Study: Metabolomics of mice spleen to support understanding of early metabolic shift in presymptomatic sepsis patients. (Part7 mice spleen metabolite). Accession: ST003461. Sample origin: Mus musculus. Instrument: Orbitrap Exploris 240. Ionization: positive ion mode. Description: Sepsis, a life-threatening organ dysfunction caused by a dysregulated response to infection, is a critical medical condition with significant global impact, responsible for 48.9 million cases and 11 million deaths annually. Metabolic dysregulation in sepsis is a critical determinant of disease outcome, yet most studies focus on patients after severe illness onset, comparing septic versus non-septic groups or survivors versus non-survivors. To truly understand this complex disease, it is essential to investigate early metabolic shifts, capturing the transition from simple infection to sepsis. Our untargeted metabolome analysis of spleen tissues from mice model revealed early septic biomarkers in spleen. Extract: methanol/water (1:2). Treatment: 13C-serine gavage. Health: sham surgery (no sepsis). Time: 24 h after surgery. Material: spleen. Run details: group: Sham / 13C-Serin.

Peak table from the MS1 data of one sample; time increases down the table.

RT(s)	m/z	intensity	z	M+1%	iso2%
418	272.197	2.9e5	-	-	-
418	301.152	2.6e6	1	15	-
418	713.127	1.6e6	2	53	-
418	415.292	1.3e6	-	-	-
418	794.378	1.3e6	2	96	-
418	180.102	9.4e5	-	-	-
418	437.274	6.0e5	-	-	-
418	330.239	4.8e5	-	-	-
418	570.904	4.6e5	-	-	-
418	529.921	4.2e5	3	76	-
418	453.344	4.0e5	-	-	-
418	570.502	3.5e5	-	-	-
418	317.126	3.1e5	-	-	-
418	115.075	3.1e5	-	-	-
418	950.499	2.9e5	-	-	-
418	382.176	2.7e5	-	-	-
418	304.212	2.6e5	-	-	-
419	247.111	2.0e6	-	-	-
419	712.876	1.1e6	2	130	-
419	401.262	8.6e5	-	-	-
419	219.063	5.8e5	-	-	-
419	570.703	5.6e5	-	-	-
419	536.338	3.3e5	-	-	-
419	269.093	3.0e5	-	-	-
419	635.098	2.9e5	2	71	-
419	635.349	2.8e5	2	61	-
420	777.662	2.3e6	-	-	-
420	777.411	2.2e6	2	69	-
420	777.160	1.5e6	1	46	-
420	763.422	1.1e6	-	-	-
420	311.142	9.2e5	-	-	-
420	763.171	7.8e5	2	108	-
420	622.131	7.4e5	-	-	-
420	622.330	7.1e5	-	-	-
420	610.938	6.7e5	-	-	-
420	611.139	6.3e5	-	-	-
420	763.922	5.0e5	-	-	-
420	610.738	4.8e5	-	-	-
420	622.531	4.7e5	-	-	-
420	611.339	4.1e5	-	-	-
420	621.930	4.0e5	-	-	-
420	622.732	3.3e5	-	-	-
420	436.210	3.2e5	-	-	-
420	500.345	3.2e5	-	-	-
420	687.502	2.7e6	1	39	-
420	320.207	1.3e6	-	-	-
420	709.483	1.0e6	-	-	-
420	802.664	7.7e5	-	-	-
420	382.210	6.2e5	-	-	-
420	802.915	5.5e5	-	-	-
420	730.887	5.3e5	2	65	-
420	185.165	4.0e5	-	-	-
420	730.634	3.8e5	2	116	-
420	933.465	3.6e5	-	-	-
420	803.166	3.4e5	-	-	-
421	318.181	1.9e6	1	20	-
421	113.060	1.5e6	-	-	-
421	583.649	1.5e6	3	85	-
421	352.166	1.1e6	-	-	-
421	423.275	1.0e6	2	41	-
421	219.123	7.4e5	-	-	-
421	874.970	6.9e5	2	100	-
421	530.829	6.5e5	2	55	-
421	340.163	5.4e5	-	-	-
421	324.190	4.3e5	-	-	-
421	299.110	4.1e5	-	-	-
421	302.207	3.1e5	-	-	-
421	252.207	2.9e5	-	-	-
421	801.385	2.9e5	2	91	-
421	514.371	2.8e5	-	-	-
422	491.579	2.9e6	3	86	-
422	763.824	8.4e5	2	60	-
422	823.685	7.5e5	1	75	-
422	704.339	7.3e5	2	89	-
422	227.212	5.5e5	-	-	-
422	346.234	5.4e5	-	-	-
422	720.307	4.6e5	2	78	-
422	316.223	4.5e5	-	-	-
422	727.755	4.3e5	3	135	-
422	77.039	4.1e5	-	-	-
422	88.076	3.8e5	-	-	-
422	659.751	3.5e5	-	-	-
422	77.095	3.3e5	-	-	-
422	368.216	3.2e5	-	-	-
422	747.856	1.5e6	2	78	-
422	823.936	1.4e6	2	56	-
422	824.187	1.4e6	-	-	-
422	529.330	1.1e6	2	64	-
422	445.288	1.0e6	2	47	-
422	299.140	8.9e5	-	-	-
422	81.875	7.4e5	-	-	-
422	659.352	4.7e5	-	-	-
422	378.239	4.2e5	-	-	-
422	659.551	3.9e5	-	-	-
422	778.767	3.7e5	-	-	-
422	774.813	3.6e5	2	73	-
422	716.891	3.6e5	2	115	-
422	212.176	3.2e5	-	-	-
422	81.986	2.9e5	-	-	-
422	376.223	2.8e5	-	-	-
422	266.223	2.7e5	-	-	-
422	338.205	2.7e5	-	-	-
423	111.117	6.5e5	-	-	-
423	69.070	5.0e5	-	-	-
423	717.143	3.9e5	2	53	-
423	276.126	3.9e5	-	-	-
423	737.432	3.0e5	-	-	-
424	342.239	1.1e6	-	-	-
424	203.121	5.8e5	-	-	-
424	364.233	5.7e5	-	-	-
424	275.160	5.0e5	-	-	-
424	496.829	3.9e5	-	-	-
424	788.158	2.8e6	2	144	-
424	630.929	1.1e6	-	-	-
424	631.129	1.0e6	-	-	-
424	467.301	9.8e5	2	43	-
424	630.728	6.7e5	-	-	-
424	631.330	6.3e5	-	-	-
424	720.646	4.9e5	2	56	-
424	720.897	4.9e5	-	-	-
424	453.344	4.6e5	-	-	-
424	631.530	3.7e5	-	-	-
424	325.222	3.5e5	-	-	-
424	720.396	3.2e5	-	-	-
425	311.142	1.3e6	-	-	-
425	588.321	1.0e6	3	105	-
425	774.237	3.3e5	-	-	-
426	769.152	2.8e6	-	-	-
426	845.967	2.3e6	1	6	14
426	846.066	2.3e6	1	8	18
426	846.167	2.1e6	-	-	-
426	769.243	2.0e6	1	28	14
426	845.866	1.9e6	2	56	-
426	769.334	1.9e6	1	33	21
426	769.061	1.8e6	-	-	-
426	769.425	1.5e6	1	60	17
426	768.970	1.2e6	-	-	-
426	146.118	1.1e6	-	-	-
426	845.766	1.1e6	2	132	-
426	705.223	1.1e6	-	-	-
426	846.467	1.1e6	1	49	20
426	769.516	1.0e6	-	-	-
426	484.313	1.0e6	1	27	-
426	489.315	9.4e5	2	48	-
426	939.850	9.0e5	-	-	-
426	806.168	8.9e5	2	67	-
426	769.608	7.5e5	-	-	-
426	770.609	7.3e5	-	-	-
426	506.295	7.1e5	-	-	-
426	358.270	7.0e5	-	-	-
426	939.739	6.7e5	3	94	-
426	705.057	6.6e5	3	86	-
426	770.790	6.5e5	-	-	-
426	768.879	6.4e5	1	47	58
426	769.698	6.3e5	-	-	-
426	705.140	6.3e5	3	74	-
426	847.368	5.6e5	1	69	-
426	847.268	5.2e5	2	70	-
426	771.151	5.0e5	-	-	-
426	706.308	4.9e5	-	-	-
426	770.970	4.7e5	-	-	-
426	848.165	4.6e5	-	-	-
426	771.060	4.6e5	-	-	-
426	704.973	4.6e5	3	140	-
426	774.512	4.5e5	-	-	-
426	845.666	4.3e5	-	-	-
426	851.357	3.9e5	-	-	-
426	706.390	3.8e5	2	46	-
426	939.628	3.7e5	3	195	-
426	774.144	3.5e5	-	-	-
426	818.948	3.1e5	-	-	-
426	772.515	3.0e5	-	-	-
426	819.047	2.8e5	-	-	-
426	772.787	2.7e5	-	-	-
426	706.141	2.7e5	3	128	-
426	517.396	1.3e6	-	-	-
426	600.280	1.2e6	1	37	-
426	578.298	1.1e6	1	34	-
426	86.096	1.0e6	-	-	-
426	770.518	8.2e5	-	-	-
426	88.022	7.9e5	-	-	-
426	770.700	7.6e5	1	19	-
426	846.567	5.8e5	1	64	44
426	297.158	5.7e5	-	-	-
426	805.917	5.6e5	2	149	-
426	940.183	4.9e5	-	-	-
426	645.136	4.0e5	-	-	-
426	851.458	3.9e5	-	-	-
426	846.667	3.8e5	1	62	-
426	645.337	3.7e5	-	-	-
426	819.146	3.0e5	-	-	-
426	581.871	2.9e5	2	65	-
426	851.258	2.7e5	-	-	-
427	511.328	9.3e5	2	48	-
427	228.232	8.8e5	-	-	-
427	245.138	3.0e5	-	-	-
428	241.204	2.2e6	2	36	-
428	366.236	1.6e6	1	21	-
428	213.160	6.9e5	-	-	-
428	852.694	4.2e5	2	57	-
428	159.065	2.7e6	1	7	-
428	533.341	8.8e5	2	51	-
428	593.328	8.3e5	-	-	-
428	219.138	7.6e5	-	-	-
428	280.238	5.7e5	-	-	-
428	627.688	5.5e5	3	123	-
428	852.943	4.2e5	-	-	-
428	301.162	3.9e5	-	-	-
428	475.292	2.9e5	-	-	-
429	366.176	8.6e5	-	-	-
429	229.227	8.3e5	-	-	-
429	555.354	8.1e5	2	50	-
429	373.090	5.7e5	-	-	-
429	335.134	5.3e5	-	-	-
429	780.442	4.7e5	2	71	-
429	229.143	4.3e5	-	-	-
429	768.560	3.6e5	-	-	-
429	780.189	3.5e5	2	142	-
429	269.136	2.7e5	-	-	-
429	332.197	1.9e6	1	18	-
429	354.179	5.1e5	-	-	-
429	241.141	4.3e5	-	-	-
429	173.117	4.0e5	-	-	-
429	754.056	2.7e5	1	75	-
429	186.149	2.7e5	-	-	-
430	514.360	2.1e6	1	27	-
430	577.367	7.0e5	2	60	-
430	107.085	4.2e5	-	-	-
430	169.122	3.9e5	-	-	-
430	321.131	3.7e5	-	-	-
431	599.380	5.6e5	2	70	-
431	223.130	5.4e5	-	-	-
431	378.238	4.9e5	-	-	-
431	830.457	3.7e5	-	-	-
432	621.393	4.6e5	2	60	-
432	805.934	4.4e5	-	-	-
432	805.682	4.3e5	2	65	-
432	228.149	3.6e5	-	-	-
432	330.239	3.2e5	-	-	-
433	472.302	1.2e6	2	59	-
433	273.167	7.8e5	-	-	-
433	643.406	3.8e5	2	66	-
433	117.091	3.7e5	-	-	-
433	782.758	3.3e5	-	-	-
433	207.159	2.8e5	-	-	-
434	331.142	1.1e6	-	-	-
434	665.420	4.3e5	-	-	-
434	233.115	3.7e5	-	-	-
434	177.112	1.1e6	-	-	-
434	327.170	1.1e6	-	-	-
434	103.039	1.1e6	-	-	-
434	199.094	8.4e5	-	-	-
434	121.050	5.8e5	-	-	-
434	101.060	3.8e5	-	-	-
434	637.429	3.0e5	-	-	-
435	332.197	2.3e6	1	22	-
435	155.047	1.4e6	-	-	-
435	354.179	1.0e6	-	-	-
435	127.015	5.7e5	-	-	-
435	366.181	4.1e5	-	-	-
435	98.984	3.1e5	-	-	-
436	613.429	1.6e6	-	-	-
436	88.022	1.1e6	-	-	-
436	179.107	9.6e5	-	-	-
436	179.961	5.9e5	-	-	-
436	181.071	4.7e5	-	-	-
436	163.061	4.4e5	-	-	-
436	225.018	4.3e5	-	-	-
436	189.037	3.7e5	-	-	-
436	133.065	3.0e5	-	-	-
436	193.122	2.7e5	-	-	-
437	231.207	2.2e6	-	-	-
437	211.094	1.0e6	-	-	-
437	151.112	8.8e5	-	-	-
437	223.130	7.8e5	-	-	-
437	133.101	6.4e5	-	-	-
437	202.144	5.8e5	-	-	-
437	203.128	5.7e5	-	-	-
437	189.112	5.5e5	-	-	-
437	651.872	5.4e5	-	-	-
437	171.102	5.0e5	-	-	-
437	183.102	4.4e5	-	-	-
437	93.070	4.2e5	-	-	-
437	142.123	2.7e5	-	-	-
438	725.380	1.8e6	3	107	-
438	842.053	8.7e5	-	-	-
438	842.250	7.7e5	-	-	-
438	225.043	7.2e5	-	-	-
438	123.117	3.9e5	-	-	-
438	842.650	3.6e5	-	-	-
438	367.238	2.4e6	1	23	-
438	289.122	4.5e5	-	-	-
439	204.105	6.7e5	-	-	-
439	195.138	3.6e5	-	-	-
439	101.096	1.8e6	-	-	-
439	172.133	1.6e6	-	-	-
439	227.125	1.4e6	-	-	-
439	185.115	1.0e6	-	-	-
439	155.107	8.4e5	-	-	-
439	195.099	5.7e5	-	-	-
439	83.086	5.0e5	-	-	-
439	109.101	4.1e5	-	-	-
439	173.117	4.0e5	-	-	-
439	154.123	3.3e5	-	-	-
440	213.160	1.9e6	-	-	-
440	396.226	7.2e5	-	-	-
440	146.118	4.8e5	-	-	-
441	213.149	3.1e5	-	-	-
442	780.200	2.2e6	-	-	-
442	780.400	1.9e6	-	-	-
442	779.999	1.8e6	-	-	-
442	651.367	1.4e6	3	109	-
442	780.601	1.3e6	-	-	-
442	779.799	9.2e5	-	-	-
442	198.149	9.1e5	-	-	-
442	974.746	7.6e5	-	-	-
443	255.207	2.7e6	-	-	-
443	89.071	1.6e6	-	-	-
443	177.127	9.3e5	-	-	-
443	186.149	5.6e5	-	-	-
443	650.334	5.2e5	-	-	-
443	254.173	2.8e6	-	-	-
443	222.146	2.2e6	-	-	-
443	183.138	1.3e6	-	-	-
443	207.159	1.2e6	-	-	-
443	201.149	5.8e5	-	-	-
443	165.127	5.4e5	-	-	-
443	151.096	5.2e5	-	-	-
444	261.127	2.7e6	-	-	-
444	627.444	2.0e6	-	-	-
444	95.085	1.0e6	-	-	-
445	796.642	2.5e6	-	-	-
445	796.720	2.2e6	-	-	-
445	766.434	1.8e6	1	72	54
445	739.526	1.8e6	-	-	-
445	900.333	1.4e6	-	-	-
445	769.062	1.3e6	-	-	-
445	862.863	1.0e6	-	-	-
445	900.028	8.2e5	-	-	-
445	941.072	8.1e5	-	-	-
446	796.527	2.8e6	-	-	-
446	862.778	2.7e6	-	-	-
446	796.604	2.6e6	-	-	-
446	739.704	2.5e6	-	-	-
446	739.633	2.5e6	-	-	-
446	828.428	2.4e6	-	-	-
446	739.597	2.2e6	-	-	-
446	828.508	2.1e6	-	-	-
446	828.389	2.1e6	-	-	-
446	828.187	2.0e6	1	35	-
446	739.741	1.9e6	-	-	-
446	862.905	1.9e6	-	-	-
446	739.777	1.8e6	-	-	-
446	350.181	1.8e6	-	-	-
446	766.878	1.7e6	1	76	-
446	739.812	1.7e6	-	-	-
446	862.651	1.7e6	-	-	-
446	767.286	1.7e6	-	-	-
446	828.147	1.6e6	-	-	-
446	767.250	1.6e6	-	-	-
446	766.841	1.4e6	3	208	-
446	828.469	1.3e6	-	-	-
446	767.360	1.3e6	3	76	-
446	830.426	1.3e6	-	-	-
446	769.023	1.2e6	-	-	-
446	900.205	1.1e6	-	-	-
446	829.069	1.0e6	-	-	-
446	765.322	9.1e5	-	-	-
446	828.107	9.0e5	-	-	-
446	739.490	7.7e5	-	-	-
446	768.655	7.6e5	-	-	-
446	798.638	7.4e5	-	-	-
446	798.448	7.2e5	-	-	-
446	769.725	6.7e5	-	-	-
446	832.907	4.5e5	-	-	-
446	768.951	4.5e5	-	-	-
447	828.347	2.5e6	-	-	-
447	900.380	2.1e6	-	-	-
447	796.682	2.1e6	-	-	-
447	739.848	1.8e6	-	-	-
447	202.078	1.8e6	-	-	-
447	900.159	1.7e6	-	-	-
447	862.694	1.7e6	-	-	-
447	862.736	1.5e6	-	-	-
447	941.119	1.5e6	-	-	-
447	862.820	1.5e6	-	-	-
447	739.561	1.4e6	-	-	-
447	769.209	1.4e6	-	-	-
447	798.329	1.1e6	-	-	-
447	796.296	1.0e6	2	105	-
447	863.029	8.9e5	-	-	-
447	773.834	7.7e5	-	-	-
447	714.025	6.9e5	-	-	-
447	203.086	4.7e5	-	-	-
447	862.946	1.8e6	-	-	-
447	900.247	1.5e6	-	-	-
447	767.728	1.3e6	-	-	-
447	814.689	8.0e5	-	-	-
447	797.256	7.8e5	-	-	-
448	707.138	2.9e6	-	-	-
